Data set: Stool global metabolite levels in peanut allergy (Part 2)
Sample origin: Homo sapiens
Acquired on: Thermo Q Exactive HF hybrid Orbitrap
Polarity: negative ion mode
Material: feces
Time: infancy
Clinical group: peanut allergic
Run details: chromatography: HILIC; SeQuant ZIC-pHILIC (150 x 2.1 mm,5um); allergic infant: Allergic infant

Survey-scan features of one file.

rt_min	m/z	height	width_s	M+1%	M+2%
10.55	114.0552	2.9e5	16	-	-
10.55	100.0395	2.1e5	19	-	-
10.55	182.0743	1.8e5	7	-	-
10.55	215.9914	5.2e4	29	-	-
10.55	239.0396	5.2e4	8	-	-
10.58	131.0343	1.5e5	33	-	-
10.58	123.9013	9.7e4	42	-	-
10.58	285.1095	7.3e4	15	-	-
10.58	516.1572	6.8e4	10	-	-
10.58	129.0547	6.5e4	27	-	-
10.58	310.1145	6.4e4	17	-	-
10.58	115.0392	6.0e4	17	-	-
10.58	678.1346	5.9e4	10	-	-
10.58	96.9764	5.4e4	30	-	-
10.60	115.0028	2.6e5	20	-	-
10.60	96.9688	1.4e5	15	-	-
10.60	321.1185	1.2e5	17	-	-
10.60	229.1304	1.1e5	17	-	-
10.60	91.0276	1.0e5	31	-	-
10.60	330.0683	9.1e4	17	-	-
10.60	634.2202	5.0e4	15	-	-
10.60	286.0244	5.0e4	8	-	-
10.63	369.0283	3.1e5	29	18	-
10.63	504.1571	2.9e5	11	21	-
10.63	490.1776	2.0e5	12	23	-
10.63	235.0279	1.6e5	14	-	-
10.63	71.0127	1.5e5	8	-	-
10.63	201.1241	1.1e5	17	-	-
10.63	187.0608	9.8e4	17	-	-
10.63	216.0986	9.2e4	14	-	-
10.63	604.1734	9.1e4	12	-	-
10.63	149.0449	8.6e4	24	-	-
10.63	174.0403	8.3e4	17	-	-
10.63	300.0392	7.6e4	16	-	-
10.63	568.1199	6.7e4	10	-	-
10.63	235.1700	6.6e4	12	-	-
10.63	93.0178	6.2e4	5	-	-
10.63	124.0396	5.3e4	18	-	-
10.63	247.0822	4.8e4	12	-	-
10.66	283.1033	9.0e4	10	-	-
10.66	117.0184	8.8e4	21	-	-
10.66	128.0346	4.7e4	12	-	-
10.69	474.1464	2.3e5	11	-	-
10.69	181.1144	1.1e5	12	-	-
10.69	195.0992	7.4e4	12	-	-
10.71	115.0504	2.7e5	12	-	-
10.71	93.0336	1.9e5	36	-	-
10.71	238.0719	1.3e5	12	-	-
10.71	181.1156	1.3e5	11	-	-
10.71	165.0787	1.2e5	15	-	-
10.71	115.0756	9.5e4	32	-	-
10.71	175.0202	7.9e4	7	-	-
10.71	361.0990	6.6e4	11	-	-
10.71	456.1356	6.6e4	7	-	-
10.71	245.1255	6.2e4	12	-	-
10.71	261.0087	5.6e4	12	-	-
10.71	377.1300	5.5e4	9	-	-
10.73	205.0826	3.1e5	14	-	-
10.73	175.0245	1.5e5	31	-	-
10.73	203.0530	1.4e5	14	-	-
10.73	405.1251	1.2e5	12	-	-
10.73	181.0268	1.2e5	19	-	-
10.73	383.1000	8.9e4	10	-	-
10.73	123.9013	8.3e4	18	-	-
10.73	385.1161	7.9e4	9	-	-
10.73	160.0610	7.9e4	18	-	-
10.73	143.0707	6.6e4	17	-	-
10.73	331.0885	6.5e4	6	-	-
10.73	112.0395	6.3e4	22	-	-
10.73	201.0400	5.9e4	10	-	-
10.73	354.1086	5.8e4	11	-	-
10.73	276.0725	5.6e4	14	-	-
10.73	103.9981	5.5e4	18	-	-
10.73	74.9897	5.5e4	7	-	-
10.73	262.0932	5.5e4	21	-	-
10.73	413.1115	5.4e4	9	-	-
10.73	327.1295	5.3e4	24	-	-
10.73	233.1546	5.2e4	9	-	-
10.73	88.8243	5.0e4	20	-	-
10.73	263.0708	4.9e4	16	-	-
10.73	373.0989	4.8e4	15	-	-
10.75	375.1142	2.7e5	10	12	11
10.75	347.1193	2.3e5	11	13	-
10.75	355.1053	2.1e5	11	7	18
10.75	144.9748	2.1e5	35	-	-
10.75	189.0399	1.5e5	16	-	-
10.75	131.0707	1.5e5	22	-	-
10.75	217.0481	1.0e5	17	-	-
10.75	259.0432	7.5e4	14	-	-
10.75	221.0662	6.8e4	23	-	-
10.75	179.0344	6.2e4	18	-	-
10.75	311.0377	6.0e4	17	-	-
10.75	252.0180	5.3e4	29	-	-
10.75	98.0238	4.9e4	18	-	-
10.78	258.0617	1.4e5	15	-	-
10.78	457.1198	1.1e5	23	24	-
10.78	147.0292	9.1e4	15	-	-
10.78	117.0186	7.1e4	23	-	-
10.78	75.0076	6.0e4	33	-	-
10.78	260.0164	6.0e4	25	-	-
10.81	175.0185	2.4e5	12	-	-
10.81	244.0673	2.2e5	15	-	-
10.81	401.1300	6.7e4	18	-	-
10.81	176.9861	6.5e4	18	-	-
10.81	117.0548	6.5e4	17	-	-
10.81	233.0665	6.3e4	15	-	-
10.81	95.9792	6.1e4	25	-	-
10.81	345.1037	5.6e4	10	-	-
10.81	178.0364	5.2e4	12	-	-
10.81	296.0989	4.9e4	15	-	-
10.81	394.1352	4.8e4	15	-	-
10.83	272.0623	2.9e5	16	-	-
10.83	379.1066	2.2e5	43	-	-
10.83	357.1402	1.2e5	10	-	-
10.83	175.1036	1.2e5	14	-	-
10.83	207.0329	1.2e5	12	-	-
10.83	407.0957	1.0e5	15	-	-
10.83	281.0273	1.0e5	15	-	-
10.83	373.1348	9.2e4	9	-	-
10.83	385.1352	8.1e4	12	-	-
10.83	351.1299	7.9e4	9	-	-
10.83	176.9855	6.9e4	13	-	-
10.83	101.0597	5.8e4	29	-	-
10.86	300.1298	2.3e5	11	13	-
10.86	118.0266	2.1e5	15	-	-
10.86	355.1250	9.8e4	11	-	-
10.86	239.0770	9.7e4	23	-	-
10.86	238.0566	7.8e4	15	-	-
10.86	154.0220	7.7e4	6	-	-
10.86	423.1620	6.7e4	13	-	-
10.86	275.0887	5.4e4	26	-	-
10.86	128.0346	5.1e4	17	-	-
10.88	294.1198	2.3e5	9	-	-
10.88	328.1249	2.0e5	9	-	-
10.88	193.0712	9.1e4	18	-	-
10.88	189.0762	8.3e4	15	-	-
10.88	158.0430	7.1e4	14	-	-
10.88	147.0295	6.4e4	12	-	-
10.88	109.0284	6.1e4	11	-	-
10.88	470.1511	5.7e4	13	-	-
10.88	174.0077	4.9e4	14	-	-
10.90	232.0824	3.7e5	13	8	-
10.90	240.0511	2.9e5	17	-	-
10.90	284.1252	1.4e5	17	-	-
10.90	705.2452	1.3e5	17	34	-
10.90	230.0669	1.1e5	15	-	-
10.90	217.1190	1.1e5	19	-	-
10.90	192.0593	8.8e4	10	-	-
10.90	233.0125	8.0e4	17	-	-
10.90	74.0236	7.2e4	17	-	-
10.90	72.0079	7.0e4	9	-	-
10.90	231.1612	6.0e4	9	-	-
10.90	111.0191	5.9e4	6	-	-
10.90	171.0294	5.0e4	15	-	-
10.90	380.1101	4.8e4	6	-	-
10.90	76.9689	4.7e4	17	-	-
10.90	244.1666	4.7e4	19	-	-
10.92	151.0030	2.1e5	20	-	-
10.92	123.0607	2.0e5	12	-	-
10.92	127.0393	1.9e5	14	-	-
10.92	71.0127	1.9e5	31	-	-
10.92	143.0343	1.6e5	23	-	-
10.92	176.0560	1.1e5	22	-	-
10.92	144.0660	1.0e5	8	-	-
10.92	371.1192	7.8e4	20	-	-
10.92	421.0656	6.5e4	8	-	-
10.92	344.1563	6.4e4	8	-	-
10.92	353.0887	5.3e4	19	-	-
10.92	441.1245	4.9e4	12	-	-
10.92	430.1557	4.7e4	9	-	-
10.96	118.0273	1.9e5	14	-	-
10.96	118.0737	1.7e5	15	-	-
10.96	146.0562	1.2e5	9	-	-
10.96	372.1506	1.1e5	11	-	-
10.96	103.0393	8.5e4	6	-	-
10.96	85.0284	5.4e4	21	-	-
10.99	342.1403	1.3e5	23	9	-
10.99	96.9686	1.1e5	40	-	-
10.99	138.0191	1.1e5	17	-	-
10.99	208.0644	8.9e4	16	-	-
10.99	311.0629	6.1e4	15	-	-
10.99	229.0828	5.9e4	26	-	-
10.99	401.1674	5.1e4	14	-	-
11.01	131.0342	2.8e5	21	-	-
11.01	254.0160	2.3e5	14	-	-
11.01	96.9689	8.8e4	13	-	-
11.01	167.0204	8.6e4	25	-	-
11.01	129.0186	8.2e4	13	-	-
11.01	91.0390	7.9e4	29	-	-
11.01	95.9792	6.8e4	14	-	-
11.01	488.1996	6.3e4	14	-	-
11.01	317.1467	5.7e4	8	-	-
11.01	176.0435	5.4e4	17	-	-
11.03	162.0398	1.8e5	14	-	-
11.03	99.0441	1.6e5	11	-	-
11.03	166.0536	1.4e5	30	-	-
11.03	246.0592	1.3e5	14	-	-
11.03	109.0286	8.3e4	11	-	-
11.03	89.0375	7.2e4	14	-	-
11.03	160.5606	6.8e4	8	-	-
